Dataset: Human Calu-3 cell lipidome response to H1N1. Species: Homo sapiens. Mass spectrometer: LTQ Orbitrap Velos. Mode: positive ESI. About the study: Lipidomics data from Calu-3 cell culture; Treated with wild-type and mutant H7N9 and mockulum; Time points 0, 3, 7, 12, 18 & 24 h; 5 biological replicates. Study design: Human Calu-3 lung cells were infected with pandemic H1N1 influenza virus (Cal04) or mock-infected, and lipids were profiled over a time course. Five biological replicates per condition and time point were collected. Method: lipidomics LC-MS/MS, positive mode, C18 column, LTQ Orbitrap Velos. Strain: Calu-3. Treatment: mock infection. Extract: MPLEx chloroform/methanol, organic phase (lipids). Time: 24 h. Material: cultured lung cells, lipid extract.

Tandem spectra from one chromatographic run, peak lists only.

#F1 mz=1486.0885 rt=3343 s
{"mz_array": [692.7953, 718.7696, 742.7271, 744.5679, 756.8527, 760.7245, 761.5959, 762.5147, 768.6923, 794.9829], "intensity_array": [15, 32, 18, 62, 11, 44, 100, 72, 29, 15]}

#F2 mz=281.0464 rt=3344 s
{"mz_array": [265.0163, 266.9956, 281.0473], "intensity_array": [14, 3, 100]}

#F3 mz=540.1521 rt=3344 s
{"mz_array": [149.0426, 151.0392, 283.0440, 284.0446, 285.0414, 301.0547, 302.0548, 303.0515, 346.9687, 419.0269], "intensity_array": [93, 68, 83, 31, 33, 100, 35, 45, 34, 34]}

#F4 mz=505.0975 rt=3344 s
{"mz_array": [149.0426, 151.0395, 167.0526, 281.0463, 283.0434, 299.0575, 301.0553, 344.9720, 346.9688, 417.0282], "intensity_array": [100, 27, 15, 30, 33, 28, 37, 20, 31, 39]}

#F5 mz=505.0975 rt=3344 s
{"mz_array": [221.0016, 281.0895, 282.1289, 283.1600, 341.9071, 343.0495, 416.0986, 417.1209, 445.3048, 446.4431], "intensity_array": [9, 71, 29, 100, 16, 42, 17, 26, 11, 25]}

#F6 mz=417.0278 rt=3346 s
{"mz_array": [328.9582, 344.9710, 345.9719, 346.9688, 347.9691, 417.0282], "intensity_array": [26, 11, 17, 100, 12, 27]}

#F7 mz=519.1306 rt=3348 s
{"mz_array": [149.0427, 167.0526, 221.0817, 281.0469, 299.0572, 326.9585, 341.0120, 344.9714, 359.0234, 415.0333], "intensity_array": [63, 14, 12, 95, 100, 12, 8, 35, 13, 19]}

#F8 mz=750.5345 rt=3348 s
{"mz_array": [93.0684, 95.0844, 119.0841, 184.0706, 266.2802, 292.2959, 361.2684, 364.2561, 387.2842, 390.2744], "intensity_array": [14, 15, 15, 24, 15, 12, 46, 16, 100, 14]}

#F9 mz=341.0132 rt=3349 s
{"mz_array": [324.9959, 326.1057], "intensity_array": [100, 31]}

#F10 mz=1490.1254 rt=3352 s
{"mz_array": [718.7676, 730.5730, 744.6304, 745.6309, 746.6360, 759.6979, 760.6203, 771.6687, 774.6550, 1431.2649], "intensity_array": [9, 100, 55, 53, 14, 16, 100, 12, 17, 8]}

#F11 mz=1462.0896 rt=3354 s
{"mz_array": [308.0849, 883.4434, 884.5991, 885.6931, 886.4172], "intensity_array": [16, 4, 91, 100, 8]}

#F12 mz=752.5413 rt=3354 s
{"mz_array": [91.0531, 93.0687, 95.0843, 119.0840, 361.2688, 362.2719, 363.2748, 387.2841, 388.2876, 389.2902], "intensity_array": [26, 23, 25, 28, 24, 44, 27, 49, 100, 65]}

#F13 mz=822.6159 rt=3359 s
{"mz_array": [183.9923, 509.4928, 566.2362, 639.4875, 640.4408, 763.5310], "intensity_array": [14, 8, 10, 100, 7, 50]}

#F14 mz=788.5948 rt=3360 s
{"mz_array": [183.9951, 185.0045, 186.0621], "intensity_array": [100, 23, 10]}

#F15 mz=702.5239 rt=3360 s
{"mz_array": [184.0697, 337.2690, 338.2722, 339.2748, 364.2564, 365.2595, 366.2617], "intensity_array": [5, 51, 100, 61, 10, 16, 10]}

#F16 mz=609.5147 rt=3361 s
{"mz_array": [91.0529, 93.0686, 95.0841, 97.0635, 107.0839, 109.0996, 121.0994, 135.1150, 279.2640, 609.5131], "intensity_array": [33, 39, 72, 36, 40, 45, 51, 35, 100, 61]}

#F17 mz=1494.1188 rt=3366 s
{"mz_array": [734.6483, 735.5714, 748.6216, 760.6046, 761.7917, 762.7324, 775.7676, 820.8999, 821.6920, 944.7808], "intensity_array": [48, 100, 33, 43, 89, 16, 24, 9, 9, 20]}

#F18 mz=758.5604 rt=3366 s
{"mz_array": [184.0515, 292.3637, 530.6862, 542.7570, 634.6985], "intensity_array": [100, 5, 5, 6, 13]}

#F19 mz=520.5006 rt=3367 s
{"mz_array": [252.2650, 253.2684, 264.2648, 265.2682, 282.2751, 283.2786], "intensity_array": [12, 13, 95, 100, 21, 19]}

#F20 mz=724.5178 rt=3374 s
{"mz_array": [91.0531, 95.0844, 105.0685, 119.0840, 129.0529, 133.0994, 203.1764, 266.2804, 361.2689, 364.2563], "intensity_array": [11, 12, 11, 17, 12, 12, 19, 19, 100, 39]}

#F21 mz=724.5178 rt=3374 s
{"mz_array": [361.2674, 364.2285, 706.5284], "intensity_array": [29, 100, 14]}

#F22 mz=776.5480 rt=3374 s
{"mz_array": [387.3269, 390.3885, 758.6799], "intensity_array": [31, 100, 24]}

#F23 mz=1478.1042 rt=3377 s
{"mz_array": [692.5909, 717.9962, 718.6264, 732.5735, 733.7040, 744.5844, 760.5859, 761.6243, 774.6816, 786.7127], "intensity_array": [41, 15, 100, 18, 11, 20, 84, 11, 18, 23]}

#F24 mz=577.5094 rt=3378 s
{"mz_array": [93.0686, 95.0843, 97.0999, 107.0840, 109.0997, 111.1153, 121.0994, 123.1151, 135.1148, 149.1301], "intensity_array": [18, 100, 34, 15, 60, 12, 37, 25, 30, 13]}

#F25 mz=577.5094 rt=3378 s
{"mz_array": [121.1289, 180.0881, 181.1561, 265.2532, 267.2448, 321.3407, 450.3009, 503.6936, 504.6111, 521.4710], "intensity_array": [5, 5, 6, 100, 4, 16, 7, 4, 29, 10]}

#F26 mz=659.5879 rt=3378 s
{"mz_array": [95.0843, 97.0999, 107.0841, 109.0997, 111.1153, 121.0995, 123.1152, 135.1149, 137.1306, 659.5873], "intensity_array": [56, 21, 8, 42, 11, 20, 20, 15, 9, 100]}

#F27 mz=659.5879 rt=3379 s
{"mz_array": [175.2157, 221.1469, 259.2134, 279.3024, 301.3750, 319.3101, 339.6771, 347.3451, 375.4163, 585.7715], "intensity_array": [31, 20, 16, 22, 100, 16, 19, 41, 88, 23]}

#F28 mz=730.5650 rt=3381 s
{"mz_array": [183.9956, 490.3582, 504.3665, 589.5979, 607.6245, 632.4918, 730.5692], "intensity_array": [100, 6, 5, 16, 8, 11, 5]}

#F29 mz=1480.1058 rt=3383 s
{"mz_array": [692.6749, 693.6155, 718.6537, 719.7062, 745.7265, 760.6058, 761.6365, 786.7426, 787.6913, 1420.2234], "intensity_array": [47, 58, 96, 100, 27, 66, 68, 33, 39, 21]}

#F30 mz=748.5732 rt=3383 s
{"mz_array": [184.0591, 185.2007, 186.1120, 364.3881, 385.3519, 585.6887, 625.6115, 705.5559, 730.6017], "intensity_array": [100, 4, 4, 16, 6, 4, 22, 25, 5]}

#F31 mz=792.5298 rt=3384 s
{"mz_array": [184.0152, 651.5743, 733.6160], "intensity_array": [27, 100, 24]}

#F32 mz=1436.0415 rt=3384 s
{"mz_array": [354.4187, 577.6403, 650.4485, 669.6069, 706.9386, 718.6812, 1010.4437], "intensity_array": [15, 100, 4, 6, 16, 31, 12]}

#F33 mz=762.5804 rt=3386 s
{"mz_array": [183.9793, 184.9807, 186.0097, 378.2423], "intensity_array": [100, 33, 12, 4]}

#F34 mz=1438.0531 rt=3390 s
{"mz_array": [184.0705, 195.8569, 212.8809, 264.7174, 577.4990, 578.5109, 860.4860, 924.9183, 1184.8458, 1298.5923], "intensity_array": [100, 5, 6, 6, 12, 11, 6, 6, 6, 17]}

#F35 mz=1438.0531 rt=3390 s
{"mz_array": [579.6683, 692.4637, 706.6608, 718.6381, 719.6904, 720.5983, 732.6805, 744.6941, 745.7686, 1373.9940], "intensity_array": [34, 22, 14, 52, 100, 39, 28, 33, 15, 12]}

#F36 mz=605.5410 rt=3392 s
{"mz_array": [95.0844, 97.1000, 109.0998, 111.1155, 121.0996, 123.1153, 135.1150, 149.1304, 265.2491, 605.5414], "intensity_array": [100, 51, 68, 29, 45, 34, 42, 20, 32, 95]}

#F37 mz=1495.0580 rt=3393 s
{"mz_array": [733.6088, 734.7159, 748.4670, 760.6447, 761.7039, 762.6907, 774.7205, 775.7245, 788.5295, 943.6217], "intensity_array": [16, 100, 12, 89, 30, 14, 15, 21, 15, 14]}

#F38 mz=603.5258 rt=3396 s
{"mz_array": [95.0845, 97.1001, 109.0999, 111.1155, 121.0997, 135.1151, 149.1305, 247.2388, 265.2493, 603.5266], "intensity_array": [16, 9, 11, 5, 10, 10, 6, 8, 23, 100]}

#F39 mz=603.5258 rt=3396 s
{"mz_array": [135.0732, 149.1209, 247.2123, 265.2358, 321.2647, 529.5389, 547.5741], "intensity_array": [5, 5, 21, 100, 32, 18, 5]}

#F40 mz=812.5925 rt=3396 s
{"mz_array": [184.0188, 185.0667, 186.1537, 208.0711, 605.5729, 627.6376, 714.6842, 725.6929, 753.5793], "intensity_array": [100, 20, 8, 16, 12, 6, 9, 12, 12]}

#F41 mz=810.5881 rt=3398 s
{"mz_array": [184.1101, 185.1283, 626.7120, 627.5120, 750.5876, 751.5896], "intensity_array": [100, 4, 4, 18, 17, 97]}

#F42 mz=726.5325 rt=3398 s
{"mz_array": [337.2945, 364.2885, 388.2929, 390.2854, 585.5681, 708.5626], "intensity_array": [23, 8, 6, 100, 13, 13]}

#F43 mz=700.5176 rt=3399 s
{"mz_array": [337.2961, 364.2595, 390.3640, 682.6866], "intensity_array": [27, 100, 7, 25]}

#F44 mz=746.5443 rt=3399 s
{"mz_array": [184.0675, 185.0966, 603.6028, 604.6237, 605.5499, 606.4354, 703.4907, 704.4279], "intensity_array": [46, 9, 7, 12, 100, 7, 5, 7]}

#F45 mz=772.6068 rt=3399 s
{"mz_array": [184.0676, 184.9636, 186.0038, 631.6193, 713.5149, 729.5873], "intensity_array": [100, 17, 6, 7, 6, 17]}

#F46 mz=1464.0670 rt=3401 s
{"mz_array": [578.5328, 603.5663, 604.6044, 605.5416, 718.5281, 719.5176, 732.5907, 744.6300, 745.6373, 746.6403], "intensity_array": [44, 37, 50, 42, 45, 32, 100, 49, 55, 46]}

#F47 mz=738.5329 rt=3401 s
{"mz_array": [95.0844, 119.0841, 121.0996, 129.0530, 133.0994, 184.0707, 203.1765, 280.2962, 361.2691, 378.2718], "intensity_array": [18, 24, 17, 19, 19, 20, 28, 31, 100, 49]}

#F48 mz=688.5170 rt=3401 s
{"mz_array": [95.0844, 135.1149, 266.2804, 311.2538, 325.2693, 339.2845, 350.2405, 364.2562], "intensity_array": [4, 4, 6, 6, 100, 40, 6, 16]}

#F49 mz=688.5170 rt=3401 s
{"mz_array": [325.2789, 339.2946, 350.2704, 364.2227, 378.3032, 670.6734], "intensity_array": [26, 10, 25, 100, 11, 33]}

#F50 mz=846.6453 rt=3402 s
{"mz_array": [184.0613, 522.6190, 562.1964, 564.3929, 638.2008, 663.5897, 706.3081, 723.4047, 787.6921, 828.7202], "intensity_array": [100, 6, 6, 19, 14, 8, 11, 11, 25, 11]}

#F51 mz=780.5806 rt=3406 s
{"mz_array": [184.0813, 340.4044, 480.4158, 494.3316, 496.3585, 526.4563, 553.7206, 600.8173, 721.7605], "intensity_array": [100, 8, 14, 24, 5, 9, 19, 6, 22]}

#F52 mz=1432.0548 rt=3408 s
{"mz_array": [468.0527, 562.1000, 603.6726, 744.7156, 970.7388, 1145.1819, 1147.0201, 1309.4828, 1372.2649, 1387.3831], "intensity_array": [27, 44, 100, 45, 21, 28, 18, 20, 19, 18]}

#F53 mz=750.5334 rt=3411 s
{"mz_array": [91.0531, 93.0686, 95.0843, 119.0839, 131.0837, 184.0705, 359.2530, 364.2561, 387.2841, 392.2868], "intensity_array": [14, 15, 13, 14, 13, 34, 45, 23, 100, 20]}

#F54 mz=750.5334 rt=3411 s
{"mz_array": [359.2967, 361.3136, 364.2919, 387.3372, 390.3314, 392.3168, 609.5801, 732.6105], "intensity_array": [25, 6, 100, 41, 26, 94, 11, 30]}

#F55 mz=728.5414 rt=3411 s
{"mz_array": [184.0704, 337.2689, 338.2726, 339.2771, 363.2843, 364.2874, 365.2899, 366.2623, 587.5292, 669.4780], "intensity_array": [11, 8, 15, 6, 50, 100, 63, 9, 11, 7]}

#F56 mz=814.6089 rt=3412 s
{"mz_array": [183.9847, 185.0182, 186.1476, 549.4113, 629.6416, 673.6945, 716.6356, 755.6359], "intensity_array": [100, 23, 11, 6, 8, 7, 4, 8]}

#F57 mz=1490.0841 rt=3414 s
{"mz_array": [603.5715, 604.5471, 605.5493, 743.9758, 744.6255, 745.5510, 746.5472, 758.7883, 770.6647, 771.7186], "intensity_array": [94, 100, 54, 11, 43, 75, 49, 7, 7, 8]}

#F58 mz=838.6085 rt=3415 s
{"mz_array": [183.9514, 185.0430, 207.8781, 462.3212, 543.1954, 597.6597, 631.7827, 653.7288, 658.8247, 821.0618], "intensity_array": [100, 10, 9, 18, 12, 7, 17, 10, 9, 19]}

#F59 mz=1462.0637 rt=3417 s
{"mz_array": [184.0703, 577.5100, 603.5274, 1268.5372], "intensity_array": [100, 23, 23, 7]}

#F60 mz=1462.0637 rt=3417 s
{"mz_array": [577.4874, 692.6636, 718.6838, 732.5857, 744.6725, 745.9153, 770.7548, 925.7268, 1243.2445, 1403.1788], "intensity_array": [47, 79, 61, 28, 100, 27, 22, 32, 18, 25]}
